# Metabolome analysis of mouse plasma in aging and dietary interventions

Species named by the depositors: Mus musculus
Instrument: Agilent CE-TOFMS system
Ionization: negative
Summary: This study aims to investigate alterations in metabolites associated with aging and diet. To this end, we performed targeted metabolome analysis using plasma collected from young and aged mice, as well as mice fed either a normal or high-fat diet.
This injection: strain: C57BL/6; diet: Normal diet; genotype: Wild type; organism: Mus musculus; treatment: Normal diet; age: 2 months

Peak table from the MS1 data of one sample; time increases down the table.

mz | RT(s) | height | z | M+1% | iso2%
59.553 | 6 | 1.9e4 | - | - | -
61.309 | 6 | 2.1e3 | - | - | -
91.004 | 7 | 6.9e3 | - | - | -
60.664 | 7 | 3.4e3 | - | - | -
194.989 | 8 | 2.0e3 | - | - | -
58.874 | 9 | 4.0e3 | - | - | -
106.021 | 9 | 2.4e3 | - | - | -
92.191 | 10 | 3.7e3 | - | - | -
118.831 | 10 | 1.6e3 | - | - | -
59.850 | 11 | 9.2e3 | - | - | -
120.600 | 11 | 3.6e3 | - | - | -
61.190 | 11 | 2.2e3 | - | - | -
92.224 | 12 | 3.3e3 | - | - | -
119.988 | 12 | 6.6e3 | - | - | -
60.949 | 12 | 2.5e3 | - | - | -
119.479 | 13 | 2.0e4 | - | - | -
60.555 | 13 | 3.7e3 | - | - | -
58.879 | 14 | 4.3e3 | - | - | -
92.292 | 14 | 2.8e3 | - | - | -
121.221 | 14 | 2.5e3 | - | - | -
92.548 | 14 | 1.7e3 | - | - | -
59.770 | 15 | 1.1e4 | - | - | -
61.536 | 15 | 1.7e3 | - | - | -
77.995 | 16 | 4.1e3 | - | - | -
118.679 | 16 | 1.8e3 | - | - | -
106.025 | 17 | 2.3e3 | - | - | -
61.591 | 17 | 1.7e3 | - | - | -
61.655 | 17 | 1.6e3 | - | - | -
92.269 | 18 | 3.3e3 | - | - | -
92.313 | 18 | 2.8e3 | - | - | -
60.093 | 18 | 1.0e4 | - | - | -
118.021 | 19 | 2.0e3 | - | - | -
121.965 | 19 | 1.5e3 | - | - | -
121.547 | 20 | 1.8e3 | - | - | -
121.778 | 20 | 1.6e3 | - | - | -
59.847 | 22 | 9.6e3 | - | - | -
60.618 | 22 | 3.4e3 | - | - | -
92.133 | 22 | 8.7e3 | - | - | -
60.166 | 22 | 7.2e3 | - | - | -
60.718 | 22 | 3.1e3 | - | - | -
60.963 | 22 | 2.5e3 | - | - | -
60.346 | 23 | 5.2e3 | - | - | -
58.589 | 23 | 3.6e3 | - | - | -
118.262 | 23 | 2.1e3 | - | - | -
61.454 | 24 | 1.9e3 | - | - | -
60.093 | 25 | 1.0e4 | - | - | -
121.535 | 25 | 1.9e3 | - | - | -
118.837 | 25 | 1.7e3 | - | - | -
120.268 | 26 | 5.7e3 | - | - | -
120.779 | 26 | 3.1e3 | - | - | -
106.022 | 26 | 2.3e3 | - | - | -
60.432 | 27 | 4.7e3 | - | - | -
92.336 | 27 | 2.5e3 | - | - | -
120.409 | 28 | 4.7e3 | - | - | -
96.974 | 28 | 1.7e3 | - | - | -
58.937 | 28 | 4.6e3 | - | - | -
58.901 | 28 | 4.0e3 | - | - | -
60.786 | 28 | 2.9e3 | - | - | -
121.240 | 28 | 2.3e3 | - | - | -
118.965 | 28 | 1.7e3 | - | - | -
59.983 | 29 | 1.4e4 | - | - | -
119.962 | 29 | 7.1e3 | - | - | -
58.883 | 29 | 4.1e3 | - | - | -
92.246 | 29 | 3.4e3 | - | - | -
92.314 | 29 | 2.9e3 | - | - | -
118.287 | 30 | 2.0e3 | - | - | -
118.705 | 30 | 1.8e3 | - | - | -
682.022 | 30 | 1.8e3 | - | - | -
61.546 | 30 | 1.7e3 | - | - | -
194.989 | 31 | 1.8e3 | - | - | -
61.715 | 31 | 1.7e3 | - | - | -
118.933 | 32 | 1.7e3 | - | - | -
60.184 | 32 | 7.0e3 | - | - | -
123.993 | 32 | 2.6e3 | - | - | -
137.043 | 33 | 2.1e3 | - | - | -
60.519 | 34 | 4.0e3 | - | - | -
92.515 | 34 | 1.8e3 | - | - | -
92.133 | 35 | 9.1e3 | - | - | -
60.922 | 35 | 2.6e3 | - | - | -
92.538 | 35 | 1.6e3 | - | - | -
118.041 | 36 | 2.1e3 | - | - | -
118.578 | 36 | 1.8e3 | - | - | -
59.626 | 37 | 1.5e4 | - | - | -
60.342 | 37 | 5.1e3 | - | - | -
120.447 | 37 | 4.5e3 | - | - | -
61.090 | 37 | 3.3e3 | - | - | -
118.426 | 37 | 2.0e3 | - | - | -
61.482 | 37 | 1.9e3 | - | - | -
60.166 | 39 | 7.2e3 | - | - | -
92.147 | 40 | 8.9e3 | - | - | -
119.517 | 41 | 2.0e4 | - | - | -
61.190 | 41 | 2.4e3 | - | - | -
120.895 | 41 | 2.7e3 | - | - | -
118.908 | 41 | 1.6e3 | - | - | -
59.788 | 43 | 1.1e4 | - | - | -
120.741 | 43 | 3.1e3 | - | - | -
121.573 | 43 | 1.8e3 | - | - | -
58.803 | 43 | 4.3e3 | - | - | -
119.604 | 44 | 1.7e4 | - | - | -
59.811 | 44 | 1.0e4 | - | - | -
61.208 | 44 | 2.3e3 | - | - | -
61.254 | 44 | 2.3e3 | - | - | -
61.468 | 44 | 1.9e3 | - | - | -
119.937 | 45 | 7.4e3 | - | - | -
58.705 | 45 | 4.3e3 | - | - | -
121.458 | 45 | 1.9e3 | - | - | -
59.608 | 45 | 1.6e4 | - | - | -
119.835 | 45 | 8.7e3 | - | - | -
58.967 | 45 | 4.4e3 | - | - | -
61.317 | 45 | 2.1e3 | - | - | -
120.997 | 47 | 2.5e3 | - | - | -
121.374 | 47 | 2.1e3 | - | - | -
91.035 | 48 | 2.1e3 | - | - | -
59.955 | 49 | 7.6e3 | - | - | -
121.477 | 49 | 1.9e3 | - | - | -
58.941 | 49 | 4.5e3 | - | - | -
60.673 | 49 | 3.2e3 | - | - | -
121.727 | 50 | 1.5e3 | - | - | -
120.856 | 51 | 3.0e3 | - | - | -
118.660 | 51 | 1.9e3 | - | - | -
118.768 | 51 | 1.7e3 | - | - | -
59.707 | 51 | 1.2e4 | - | - | -
120.485 | 51 | 4.3e3 | - | - | -
60.446 | 51 | 4.3e3 | - | - | -
60.654 | 51 | 3.3e3 | - | - | -
61.181 | 51 | 2.4e3 | - | - | -
118.438 | 51 | 1.9e3 | - | - | -
92.470 | 51 | 1.8e3 | - | - | -
60.207 | 52 | 6.4e3 | - | - | -
60.519 | 52 | 4.0e3 | - | - | -
60.709 | 52 | 3.2e3 | - | - | -
61.090 | 53 | 3.2e3 | - | - | -
120.894 | 53 | 2.9e3 | - | - | -
118.268 | 53 | 2.2e3 | - | - | -
121.297 | 54 | 2.3e3 | - | - | -
121.445 | 55 | 1.9e3 | - | - | -
59.599 | 56 | 1.6e4 | - | - | -
121.554 | 56 | 1.8e3 | - | - | -
119.777 | 57 | 1.1e4 | - | - | -
60.663 | 57 | 3.4e3 | - | - | -
58.914 | 58 | 4.1e3 | - | - | -
137.047 | 58 | 2.4e3 | - | - | -
118.762 | 58 | 1.8e3 | - | - | -
121.189 | 59 | 2.7e3 | - | - | -
121.317 | 59 | 2.2e3 | - | - | -
119.516 | 59 | 1.8e4 | - | - | -
59.954 | 59 | 7.4e3 | - | - | -
119.585 | 60 | 1.7e4 | - | - | -
60.419 | 60 | 4.6e3 | - | - | -
58.941 | 60 | 4.5e3 | - | - | -
92.218 | 61 | 4.0e3 | - | - | -
118.628 | 61 | 1.9e3 | - | - | -
77.022 | 61 | 1.9e3 | - | - | -
59.684 | 62 | 1.4e4 | - | - | -
60.600 | 62 | 3.6e3 | - | - | -
58.776 | 63 | 4.2e3 | - | - | -
61.158 | 63 | 2.5e3 | - | - | -
61.186 | 63 | 2.4e3 | - | - | -
61.113 | 63 | 2.8e3 | - | - | -
120.818 | 64 | 3.1e3 | - | - | -
106.021 | 64 | 2.2e3 | - | - | -
92.133 | 65 | 8.7e3 | - | - | -
118.806 | 65 | 1.8e3 | - | - | -
92.269 | 65 | 3.4e3 | - | - | -
194.984 | 65 | 1.9e3 | - | - | -
60.093 | 66 | 1.1e4 | - | - | -
121.202 | 66 | 2.5e3 | - | - | -
118.965 | 66 | 1.9e3 | - | - | -
61.090 | 67 | 3.1e3 | - | - | -
58.580 | 67 | 3.2e3 | - | - | -
59.716 | 68 | 1.3e4 | - | - | -
121.490 | 68 | 2.0e3 | - | - | -
121.734 | 69 | 1.6e3 | - | - | -
60.446 | 69 | 4.3e3 | - | - | -
194.989 | 69 | 1.8e3 | - | - | -
118.743 | 69 | 1.7e3 | - | - | -
59.562 | 70 | 1.9e4 | - | - | -
59.819 | 70 | 9.5e3 | - | - | -
62.031 | 70 | 2.5e3 | - | - | -
119.479 | 71 | 2.0e4 | - | - | -
58.825 | 71 | 4.3e3 | - | - | -
92.426 | 71 | 2.0e3 | - | - | -
118.230 | 71 | 2.2e3 | - | - | -
118.768 | 71 | 1.8e3 | - | - | -
120.575 | 72 | 3.7e3 | - | - | -
121.214 | 72 | 2.4e3 | - | - | -
118.844 | 72 | 1.6e3 | - | - | -
60.904 | 73 | 2.6e3 | - | - | -
194.984 | 73 | 2.0e3 | - | - | -
59.983 | 74 | 1.4e4 | - | - | -
60.614 | 74 | 3.5e3 | - | - | -
118.110 | 74 | 2.1e3 | - | - | -
123.993 | 75 | 2.4e3 | - | - | -
119.668 | 76 | 1.5e4 | - | - | -
92.308 | 76 | 2.8e3 | - | - | -
92.537 | 76 | 1.7e3 | - | - | -
118.806 | 77 | 1.8e3 | - | - | -
120.894 | 78 | 2.7e3 | - | - | -
61.473 | 79 | 1.9e3 | - | - | -
121.484 | 79 | 1.8e3 | - | - | -
